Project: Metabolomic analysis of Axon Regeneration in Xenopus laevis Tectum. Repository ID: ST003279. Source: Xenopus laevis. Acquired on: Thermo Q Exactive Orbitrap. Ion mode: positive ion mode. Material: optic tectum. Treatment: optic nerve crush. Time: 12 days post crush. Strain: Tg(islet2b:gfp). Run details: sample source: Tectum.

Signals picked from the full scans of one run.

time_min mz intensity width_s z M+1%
1.84 352.181 5.8e5 4 1 23
1.84 282.315 5.8e5 3 1 24
1.84 620.435 5.8e5 5 - -
1.84 239.148 5.7e5 4 - -
1.84 532.383 5.5e5 5 1 35
1.84 324.150 5.4e5 4 1 17
1.84 416.284 5.3e5 5 1 17
1.84 610.370 5.1e5 5 1 25
1.84 118.086 5.1e5 4 - -
1.84 212.149 5.1e5 4 1 9
1.84 195.122 4.8e5 4 - -
1.84 273.166 4.7e5 4 1 12
1.84 125.107 4.7e5 5 - -
1.84 240.180 4.6e5 8 - -
1.84 298.185 4.6e5 4 1 11
1.84 180.059 4.4e5 4 - -
1.84 198.097 4.4e5 4 - -
1.84 566.344 4.4e5 5 1 36
1.84 118.123 4.3e5 4 - -
1.84 488.357 4.3e5 5 1 26
1.84 346.309 4.1e5 4 1 21
1.84 613.339 4.1e5 4 1 19
1.84 460.310 4.0e5 5 1 19
1.84 654.396 3.8e5 5 1 31
1.84 522.318 3.7e5 5 1 26
1.84 139.123 3.7e5 4 - -
1.84 133.076 3.7e5 4 - -
1.84 430.263 3.7e5 4 1 16
1.84 342.211 3.6e5 5 1 12
1.84 386.237 3.4e5 5 1 17
1.84 203.175 3.4e5 4 - -
1.84 474.290 3.4e5 5 1 24
1.84 132.102 3.2e5 3 - -
1.84 698.422 3.2e5 4 1 38
1.84 664.461 3.1e5 5 1 44
1.84 228.268 2.8e5 4 - -
1.84 434.284 2.8e5 4 - -
1.84 208.117 2.7e5 5 - -
1.84 303.141 2.7e5 4 - -
1.84 139.050 2.6e5 4 - -
1.84 318.278 2.6e5 4 1 23
1.84 444.330 2.6e5 4 1 13
1.84 277.113 2.5e5 4 - -
1.84 421.316 2.4e5 4 - -
1.84 141.138 2.4e5 5 - -
1.84 123.055 2.4e5 5 - -
1.84 518.316 2.3e5 5 1 35
1.84 116.107 2.3e5 3 - -
1.84 283.174 2.3e5 5 - -
1.84 597.338 2.2e5 4 1 34
1.84 347.167 2.2e5 4 - -
1.84 196.205 2.2e5 4 - -
1.84 553.312 2.2e5 4 - -
1.84 173.078 2.1e5 4 - -
1.84 326.377 2.1e5 4 1 27
1.84 233.078 2.1e5 3 - -
1.84 337.145 2.0e5 4 - -
1.84 460.267 2.0e5 7 1 16
1.84 215.125 1.9e5 5 - -
1.84 100.112 1.9e5 8 - -
1.84 342.336 1.9e5 4 - -
1.84 130.159 1.8e5 4 - -
1.84 673.338 1.8e5 4 - -
1.84 111.092 1.8e5 4 - -
1.84 242.283 1.7e5 4 - -
1.84 270.278 1.7e5 3 - -
1.84 144.982 1.7e5 3 - -
1.84 493.312 1.7e5 4 - -
1.84 119.118 1.7e5 4 - -
1.84 742.448 1.7e5 4 1 44
1.84 495.219 1.6e5 4 - -
1.84 312.289 1.6e5 3 - -
1.84 67.597 1.6e5 4 - -
1.84 308.242 1.6e5 8 - -
1.84 449.286 1.6e5 3 - -
1.84 313.198 1.6e5 4 - -
1.84 285.289 1.5e5 4 - -
1.84 641.364 1.5e5 3 - -
1.84 251.185 1.5e5 4 - -
1.84 182.190 1.5e5 6 - -
1.84 363.140 1.5e5 6 - -
1.84 527.273 1.5e5 5 - -
1.84 331.208 1.5e5 4 - -
1.84 153.138 1.4e5 4 - -
1.84 509.286 1.4e5 5 - -
1.84 468.388 1.4e5 4 - -
1.84 449.347 1.4e5 5 - -
1.84 592.388 1.4e5 8 1 44
1.84 268.211 1.4e5 4 - -
1.84 400.305 1.4e5 5 - -
1.84 366.291 1.4e5 4 - -
1.84 319.114 1.3e5 6 - -
1.84 482.404 1.3e5 4 - -
1.84 526.430 1.3e5 5 - -
1.84 451.193 1.3e5 4 - -
1.84 562.342 1.3e5 6 1 34
1.84 483.247 1.2e5 4 - -
1.84 543.247 1.2e5 5 - -
1.84 299.305 1.2e5 4 - -
1.84 517.331 1.2e5 18 - -
1.84 330.314 1.2e5 5 - -
1.84 271.274 1.2e5 5 - -
1.84 719.351 1.2e5 5 - -
1.84 342.101 1.2e5 5 - -
1.88 113.107 3.5e5 5 - -
1.98 86.097 1.1e6 4 - -
1.98 88.112 2.1e5 4 - -
2.05 133.076 1.9e6 5 - -
2.05 119.086 1.9e6 4 1 8
2.05 116.107 1.9e6 5 - -
2.05 613.340 1.9e6 4 1 25
2.05 118.086 1.6e6 5 - -
2.05 306.160 1.6e6 5 - -
2.05 328.233 1.5e6 4 1 10
2.05 100.112 1.5e6 4 - -
2.05 277.114 1.5e6 4 1 17
2.05 374.341 1.5e6 4 1 17
2.05 532.383 1.4e6 4 1 27
2.05 144.982 1.4e6 6 - -
2.05 326.378 1.3e6 4 1 26
2.05 79.990 1.3e6 3 - -
2.05 576.410 1.2e6 4 1 34
2.05 242.284 1.2e6 5 - -
2.05 141.139 1.2e6 4 - -
2.05 318.279 1.2e6 5 - -
2.05 620.436 1.1e6 4 1 36
2.05 121.975 1.1e6 5 - -
2.05 283.175 1.1e6 5 - -
2.05 195.123 1.1e6 5 - -
2.05 303.141 1.1e6 4 - -
2.05 610.371 1.1e6 4 1 31
2.05 597.339 1.1e6 5 - -
2.05 88.113 1.1e6 4 - -
2.05 653.414 1.0e6 4 - -
2.05 212.149 1.0e6 4 - -
2.05 153.139 1.0e6 4 - -
2.05 566.345 9.9e5 4 1 28
2.05 270.279 9.7e5 5 - -
2.05 337.240 9.6e5 4 - -
2.05 657.366 9.2e5 4 1 26
2.05 553.313 9.1e5 6 - -
2.05 198.098 9.1e5 5 - -
2.05 130.159 8.8e5 5 - -
2.05 641.365 8.7e5 5 - -
2.05 352.182 8.7e5 4 1 18
2.05 330.315 8.4e5 4 - -
2.05 314.305 8.3e5 5 - -
2.05 488.357 8.2e5 4 - -
2.05 91.055 8.1e5 4 - -
2.05 366.292 7.8e5 4 - -
2.05 493.313 7.8e5 5 - -
2.05 342.212 7.6e5 5 - -
2.05 654.397 7.6e5 4 1 29
2.05 348.326 7.6e5 5 - -
2.05 155.144 7.6e5 6 - -
2.05 631.300 7.3e5 5 - -
2.05 196.206 7.1e5 4 - -
2.05 407.167 7.0e5 4 - -
2.05 386.238 7.0e5 5 - -
2.05 522.319 6.8e5 4 1 25
2.05 372.259 6.7e5 4 - -
2.05 111.092 6.7e5 4 - -
2.05 685.391 6.7e5 5 - -
2.05 664.462 6.6e5 4 1 42
2.05 347.167 6.5e5 5 - -
2.05 451.193 6.4e5 7 - -
2.05 123.079 6.3e5 4 - -
2.05 182.190 6.2e5 5 - -
2.05 587.274 6.1e5 5 - -
2.05 698.423 6.0e5 4 1 35
2.05 331.209 5.9e5 6 - -
2.05 537.339 5.8e5 5 - -
2.05 367.155 5.7e5 5 - -
2.05 430.264 5.7e5 4 - -
2.05 127.123 5.6e5 5 - -
2.05 132.003 5.5e5 4 - -
2.05 270.315 5.4e5 5 - -
2.05 251.185 5.3e5 5 - -
2.05 717.366 5.3e5 4 - -
2.05 368.425 5.2e5 5 - -
2.05 327.201 5.1e5 7 - -
2.05 543.248 5.1e5 5 - -
2.05 313.198 5.0e5 5 - -
2.05 474.290 4.9e5 4 - -
2.05 416.285 4.7e5 3 - -
2.05 313.321 4.6e5 5 - -
2.05 114.128 4.6e5 5 - -
2.05 240.180 4.5e5 4 - -
2.05 208.118 4.4e5 5 - -
2.05 527.274 4.4e5 5 - -
2.05 312.362 4.4e5 5 - -
2.05 337.146 4.4e5 5 - -
2.05 539.245 4.4e5 5 - -
2.05 338.261 4.3e5 5 - -
2.05 444.331 4.3e5 5 1 32
2.05 391.193 4.2e5 7 - -
2.05 708.488 4.2e5 4 1 49
2.05 271.274 4.2e5 5 - -
2.05 581.365 4.0e5 5 - -
2.05 518.316 3.8e5 5 - -
2.05 562.343 3.8e5 4 - -
2.05 228.232 3.7e5 8 - -
2.05 478.292 3.7e5 5 - -
2.05 195.149 3.6e5 5 - -
2.05 416.248 3.6e5 5 - -
2.05 512.415 3.2e5 5 - -
2.05 526.431 3.2e5 5 - -
2.05 326.217 3.1e5 4 - -
2.05 324.151 3.1e5 4 - -
2.05 95.061 3.0e5 4 - -
2.05 460.310 3.0e5 5 - -
2.05 119.084 2.8e5 5 - -
2.05 482.404 2.7e5 5 - -
2.05 91.054 2.5e5 4 - -
2.05 276.269 2.5e5 6 - -
2.05 285.210 2.5e5 6 - -
2.05 468.389 2.5e5 5 - -
2.05 162.127 2.4e5 7 - -
2.05 81.045 2.4e5 4 - -
2.05 504.337 2.4e5 4 - -
2.05 606.368 2.4e5 5 - -
2.05 752.515 2.4e5 4 - -
2.05 570.457 2.4e5 6 - -
2.05 742.449 2.3e5 5 - -
2.05 308.243 2.3e5 4 - -
2.05 615.326 2.3e5 5 - -
2.05 592.389 2.3e5 4 - -
2.05 600.467 2.3e5 6 - -
2.05 548.363 2.2e5 5 - -
2.05 440.358 2.0e5 5 - -
2.05 614.483 2.0e5 5 - -
2.05 389.250 1.8e5 4 - -
2.05 173.078 1.8e5 6 - -
2.05 268.211 1.5e5 4 - -
2.05 786.474 1.5e5 5 - -
2.05 424.362 1.5e5 7 - -
2.05 114.066 1.4e5 5 - -
2.05 358.347 1.4e5 4 - -
2.05 650.394 1.4e5 5 - -
2.05 97.076 1.4e5 5 - -
2.05 680.441 1.4e5 5 - -
2.05 636.416 1.3e5 4 - -
2.18 133.076 1.9e6 7 - -
2.18 239.148 1.9e6 6 - -
2.18 366.291 1.9e6 4 - -
2.18 654.396 1.8e6 5 1 37
2.18 180.059 1.8e6 8 - -
2.18 116.107 1.8e6 4 - -
2.18 69.045 1.8e6 4 - -
2.18 242.284 1.8e6 4 - -
2.18 553.312 1.8e6 5 - -
2.18 664.461 1.7e6 4 1 36
2.18 123.079 1.7e6 4 - -
2.18 303.141 1.7e6 4 - -
2.18 522.318 1.7e6 5 1 20
2.18 212.149 1.6e6 4 - -
2.18 597.338 1.6e6 5 - -
2.18 488.357 1.6e6 4 - -
2.18 701.391 1.6e6 4 1 32
2.18 228.268 1.6e6 5 - -
2.18 330.315 1.6e6 4 - -
2.18 318.278 1.5e6 4 - -
2.18 342.211 1.5e6 5 - -
2.18 132.003 1.5e6 4 - -
2.18 641.365 1.5e6 5 - -
2.18 631.299 1.4e6 6 - -
2.18 708.487 1.4e6 5 1 33
2.18 141.138 1.4e6 4 - -
2.18 587.273 1.4e6 5 - -
2.18 493.312 1.4e6 6 - -
2.18 386.237 1.3e6 7 - -
2.18 102.055 1.3e6 4 - -
2.18 416.284 1.3e6 5 - -
2.18 685.390 1.2e6 6 - -
2.18 198.097 1.2e6 6 - -
2.18 444.331 1.2e6 5 - -
2.18 430.263 1.2e6 5 - -
2.18 368.424 1.2e6 4 - -
2.18 698.423 1.1e6 4 1 59
2.18 348.325 1.1e6 4 - -
2.18 270.278 1.1e6 5 - -
2.18 362.247 1.1e6 4 1 31
2.18 91.054 1.1e6 5 - -
2.18 326.216 1.1e6 4 - -
2.18 537.339 1.0e6 4 - -
2.18 196.206 9.8e5 4 - -
2.18 451.193 9.2e5 7 - -
2.18 474.290 9.1e5 5 - -
2.18 240.180 9.1e5 5 - -
2.18 331.208 8.9e5 5 - -
2.18 347.167 8.9e5 6 - -
2.18 111.092 8.8e5 5 - -
2.18 543.247 8.8e5 5 - -
2.18 313.198 8.8e5 6 - -
2.18 527.273 8.6e5 5 - -
2.18 308.242 8.3e5 4 - -
2.18 742.448 8.2e5 5 - -
2.18 314.304 8.2e5 6 - -
2.18 337.145 8.0e5 5 - -
2.18 153.138 7.7e5 6 - -
2.18 130.159 7.6e5 5 - -
2.18 761.391 7.5e5 4 1 44
2.18 606.368 7.4e5 5 - -
2.18 478.292 7.2e5 6 - -
2.18 460.310 7.2e5 5 - -
2.18 518.316 7.2e5 5 - -
2.18 512.414 7.2e5 6 - -
2.18 270.315 7.1e5 5 - -
2.18 313.320 6.8e5 7 - -
2.18 581.365 6.8e5 5 - -
2.18 526.430 6.7e5 6 - -
2.18 402.372 6.6e5 5 - -
2.18 155.144 6.6e5 5 - -
2.18 719.350 6.6e5 8 - -
2.18 472.362 6.5e5 9 - -
2.18 146.980 6.4e5 9 - -
2.18 97.076 6.4e5 5 - -
2.18 338.260 6.4e5 6 - -
2.18 562.342 6.2e5 5 - -
2.18 468.388 6.2e5 6 - -
2.18 482.404 6.1e5 6 - -
2.18 127.123 6.1e5 6 - -
2.18 414.147 6.1e5 5 - -
2.18 67.597 6.0e5 5 - -
2.18 182.190 5.8e5 4 - -
2.18 312.361 5.7e5 4 - -
2.18 570.456 5.7e5 7 - -
2.18 251.185 5.1e5 6 - -
2.18 114.128 5.0e5 5 - -
2.18 72.489 4.9e5 5 - -
2.18 504.337 4.9e5 5 - -
2.18 162.127 4.8e5 5 - -
2.18 208.117 4.8e5 5 - -
2.18 548.363 4.8e5 5 - -
2.18 752.513 4.8e5 5 - -
2.18 376.356 4.7e5 4 - -
2.18 680.441 4.6e5 5 - -
2.18 195.149 4.6e5 6 - -
2.18 271.274 4.6e5 4 - -
2.18 636.415 4.6e5 5 - -
2.18 258.278 4.4e5 4 - -
2.18 614.482 4.3e5 7 - -
2.18 268.211 4.2e5 5 - -
2.18 276.268 4.2e5 5 - -
2.18 592.389 4.1e5 5 - -
2.18 394.323 4.1e5 6 - -
2.18 650.394 3.9e5 5 - -
2.18 484.383 3.8e5 7 - -
2.18 222.169 3.6e5 6 - -
2.18 173.078 3.6e5 5 - -
2.18 478.321 3.4e5 4 - -
2.18 506.323 3.2e5 8 - -
2.18 786.474 3.0e5 6 - -
2.18 358.233 3.0e5 6 - -
2.18 115.123 2.9e5 4 - -
2.18 336.273 2.8e5 7 - -
2.35 86.097 1.7e6 4 1 4
2.35 105.042 1.3e6 4 - -
2.35 102.091 1.2e6 4 - -
2.35 146.117 5.5e5 5 - -
2.35 453.208 4.9e5 4 - -
2.35 409.182 4.8e5 5 - -
2.35 497.234 4.4e5 4 - -
2.35 717.365 4.1e5 5 - -
2.35 167.154 4.0e5 5 - -
2.35 365.156 3.9e5 5 - -
2.35 629.312 3.9e5 5 1 26
2.35 541.260 3.9e5 4 - -
2.35 585.286 3.8e5 5 - -
2.35 673.339 3.8e5 5 - -
2.35 79.990 3.6e5 4 - -
2.35 88.112 3.0e5 5 - -
2.35 105.110 2.7e5 4 - -
2.35 761.391 2.5e5 4 1 38
2.35 321.130 2.3e5 5 - -
2.35 282.315 2.3e5 5 - -
2.35 203.175 1.8e5 5 - -
2.35 118.123 1.6e5 6 - -
2.42 277.114 1.9e6 3 - -
2.42 532.383 1.9e6 5 1 27
2.42 132.102 1.8e6 4 - -
2.42 376.357 1.8e6 4 1 34
2.42 118.086 1.8e6 4 - -
2.42 141.138 1.8e6 4 - -
2.42 569.313 1.8e6 4 1 26
2.42 239.148 1.7e6 3 - -
2.42 388.320 1.7e6 5 1 22
2.42 123.079 1.6e6 4 - -
2.42 362.247 1.6e6 5 1 19
2.42 368.424 1.6e6 4 1 26
2.42 119.084 1.6e6 6 - -
2.42 610.371 1.6e6 4 1 30
2.42 613.340 1.5e6 4 1 33
2.42 372.258 1.4e6 4 - -
2.42 701.392 1.4e6 4 1 31
2.42 566.344 1.4e6 4 1 31
2.42 657.366 1.4e6 4 1 29
2.42 597.339 1.4e6 3 - -
2.42 366.291 1.4e6 4 1 26
2.42 106.046 1.4e6 3 - -
